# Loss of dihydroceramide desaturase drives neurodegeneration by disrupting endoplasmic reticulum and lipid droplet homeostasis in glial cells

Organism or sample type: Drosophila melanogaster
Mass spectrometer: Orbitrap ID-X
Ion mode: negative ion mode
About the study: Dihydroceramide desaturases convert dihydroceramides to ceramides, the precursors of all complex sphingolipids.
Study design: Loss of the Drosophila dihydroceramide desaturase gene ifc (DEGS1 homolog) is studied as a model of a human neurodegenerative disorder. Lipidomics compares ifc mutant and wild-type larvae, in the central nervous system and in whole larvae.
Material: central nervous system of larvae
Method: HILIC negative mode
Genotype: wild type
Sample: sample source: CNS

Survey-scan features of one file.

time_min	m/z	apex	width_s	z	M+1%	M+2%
5.91	184.001	1.7e3	11	-	-	-
5.94	137.035	7.2e3	13	-	-	-
5.94	173.494	6.7e3	9	-	-	-
5.94	91.029	6.2e3	13	-	-	-
5.94	155.046	3.9e3	15	-	-	-
5.94	105.046	2.7e3	15	-	-	-
5.94	159.066	1.9e3	22	-	-	-
5.94	71.014	1.9e3	15	-	-	-
5.94	72.993	1.8e3	30	-	-	-
5.94	191.056	1.8e3	22	-	-	-
5.97	323.098	8.0e3	7	-	-	-
5.97	664.121	7.3e3	9	-	-	-
5.97	138.031	5.5e3	18	-	-	-
5.97	261.073	4.8e3	9	-	-	-
5.97	101.061	2.4e3	46	-	-	-
6.01	130.050	1.6e4	15	1	12	-
6.01	110.072	1.4e4	11	-	-	-
6.01	159.031	5.8e3	9	-	-	-
6.01	73.029	4.8e3	13	-	-	-
6.01	112.040	4.5e3	37	-	-	-
6.01	106.041	4.5e3	7	-	-	-
6.01	144.057	3.6e3	18	-	-	-
6.01	217.058	3.3e3	9	-	-	-
6.01	124.040	3.2e3	29	-	-	-
6.01	94.030	2.8e3	18	-	-	-
6.01	158.036	2.5e3	15	-	-	-
6.01	108.056	2.2e3	7	-	-	-
6.01	135.056	2.0e3	9	-	-	-
6.04	136.051	6.5e3	35	-	-	-
6.04	331.114	5.3e3	9	-	-	-
6.04	109.041	4.6e3	20	-	-	-
6.04	154.058	4.3e3	15	-	-	-
6.04	93.034	2.7e3	18	-	-	-
6.04	154.057	2.4e3	7	-	-	-
6.04	92.033	1.8e3	30	-	-	-
6.07	175.041	1.2e4	7	-	-	-
6.07	196.023	1.1e4	9	-	-	-
6.07	172.958	9.2e3	9	-	-	-
6.07	351.092	7.4e3	7	1	20	-
6.07	174.035	6.9e3	9	-	-	-
6.07	93.045	5.6e3	15	-	-	-
6.07	365.052	5.1e3	9	-	-	-
6.07	168.050	3.0e3	13	-	-	-
6.07	115.051	2.8e3	17	-	-	-
6.07	127.897	2.6e3	20	-	-	-
6.07	145.052	1.8e3	43	-	-	-
6.10	114.020	1.6e4	24	-	-	-
6.10	371.071	9.2e3	7	-	-	-
6.10	112.040	6.1e3	16	-	-	-
6.10	115.004	4.5e3	13	-	-	-
6.10	148.051	4.1e3	49	-	-	-
6.10	156.030	3.4e3	9	-	-	-
6.10	85.029	3.2e3	7	-	-	-
6.10	133.033	2.8e3	9	-	-	-
6.10	112.004	2.6e3	26	-	-	-
6.10	114.018	2.6e3	27	-	-	-
6.10	227.992	2.3e3	9	-	-	-
6.10	143.071	2.2e3	74	-	-	-
6.10	385.129	1.8e3	7	-	-	-
6.10	259.019	1.8e3	7	-	-	-
6.13	113.035	1.9e4	26	1	5	-
6.13	329.061	7.2e3	7	-	-	-
6.13	129.019	3.6e3	17	-	-	-
6.13	129.056	2.9e3	13	-	-	-
6.13	98.967	2.3e3	13	-	-	-
6.13	104.035	2.0e3	15	-	-	-
6.16	133.033	1.0e4	7	-	-	-
6.16	287.050	7.0e3	7	-	-	-
6.16	154.012	5.9e3	7	-	-	-
6.16	127.051	5.1e3	18	-	-	-
6.19	167.044	3.1e3	14	-	-	-
6.19	153.028	2.3e3	11	-	-	-
6.19	122.025	2.1e3	50	-	-	-
6.22	145.060	1.9e4	9	-	-	-
6.22	131.044	1.6e4	11	-	-	-
6.22	142.051	5.6e3	9	-	-	-
6.22	107.934	3.2e3	17	-	-	-
6.25	112.052	9.1e3	25	-	-	-
6.25	127.051	8.5e3	11	-	-	-
6.25	138.031	6.3e3	12	-	-	-
6.25	181.052	5.1e3	46	-	-	-
6.25	91.040	4.1e3	20	-	-	-
6.25	155.046	3.8e3	25	-	-	-
6.25	99.045	2.8e3	27	-	-	-
6.25	151.051	2.1e3	33	-	-	-
6.28	173.494	1.7e4	12	-	-	-
6.28	157.052	1.5e4	42	-	-	-
6.28	126.903	1.4e4	11	-	-	-
6.28	134.047	1.2e4	103	-	-	-
6.28	829.297	1.2e4	7	-	-	-
6.28	148.040	1.0e4	166	-	-	-
6.28	107.025	9.3e3	22	-	-	-
6.28	130.931	7.3e3	7	-	-	-
6.28	101.024	6.9e3	36	-	-	-
6.28	164.071	6.7e3	9	-	-	-
6.28	92.022	6.7e3	108	-	-	-
6.28	132.020	6.5e3	16	-	-	-
6.28	143.035	6.5e3	9	-	-	-
6.28	171.067	6.3e3	25	-	-	-
6.28	162.982	6.0e3	23	-	-	-
